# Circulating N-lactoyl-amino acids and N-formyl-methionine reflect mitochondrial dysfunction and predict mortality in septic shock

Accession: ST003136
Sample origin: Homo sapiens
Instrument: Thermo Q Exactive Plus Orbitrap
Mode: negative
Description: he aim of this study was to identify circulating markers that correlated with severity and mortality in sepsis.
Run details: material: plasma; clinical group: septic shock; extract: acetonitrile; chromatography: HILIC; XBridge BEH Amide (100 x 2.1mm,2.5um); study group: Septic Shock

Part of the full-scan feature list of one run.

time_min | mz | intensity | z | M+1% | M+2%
3.62 | 201.035 | 2.0e5 | - | - | -
3.62 | 197.958 | 1.6e5 | - | - | -
3.62 | 256.237 | 1.6e5 | - | - | -
3.62 | 252.045 | 1.1e5 | - | - | -
3.62 | 156.067 | 9.7e4 | - | - | -
3.62 | 216.029 | 8.6e4 | - | - | -
3.62 | 223.009 | 4.9e4 | - | - | -
3.62 | 354.986 | 4.0e4 | - | - | -
3.64 | 428.111 | 5.5e5 | 1 | 22 | 33
3.64 | 199.038 | 5.5e5 | - | - | -
3.64 | 431.138 | 1.9e5 | - | - | -
3.64 | 195.976 | 1.7e5 | - | - | -
3.64 | 275.104 | 1.2e5 | - | - | -
3.64 | 125.946 | 1.1e5 | - | - | -
3.64 | 464.088 | 1.1e5 | - | - | -
3.64 | 319.166 | 9.8e4 | - | - | -
3.64 | 526.247 | 8.0e4 | - | - | -
3.64 | 270.061 | 7.6e4 | - | - | -
3.64 | 172.958 | 7.3e4 | - | - | -
3.64 | 307.086 | 7.2e4 | - | - | -
3.64 | 232.925 | 6.6e4 | - | - | -
3.64 | 293.066 | 6.4e4 | - | - | -
3.64 | 303.012 | 6.3e4 | - | - | -
3.64 | 188.058 | 4.9e4 | - | - | -
3.64 | 456.134 | 4.4e4 | - | - | -
3.66 | 70.946 | 5.8e5 | - | - | -
3.66 | 252.088 | 5.7e5 | - | - | -
3.66 | 335.135 | 5.6e5 | 1 | 20 | -
3.66 | 140.976 | 5.2e5 | - | - | -
3.66 | 139.985 | 5.1e5 | - | - | -
3.66 | 263.628 | 3.9e5 | 2 | 40 | -
3.66 | 528.264 | 3.0e5 | - | - | -
3.66 | 462.177 | 2.2e5 | - | - | -
3.66 | 515.213 | 1.9e5 | - | - | -
3.66 | 98.036 | 1.7e5 | - | - | -
3.66 | 335.102 | 1.2e5 | - | - | -
3.66 | 267.035 | 1.1e5 | - | - | -
3.66 | 138.988 | 3.8e4 | - | - | -
3.68 | 72.943 | 6.6e5 | - | - | -
3.68 | 134.013 | 2.7e5 | - | - | -
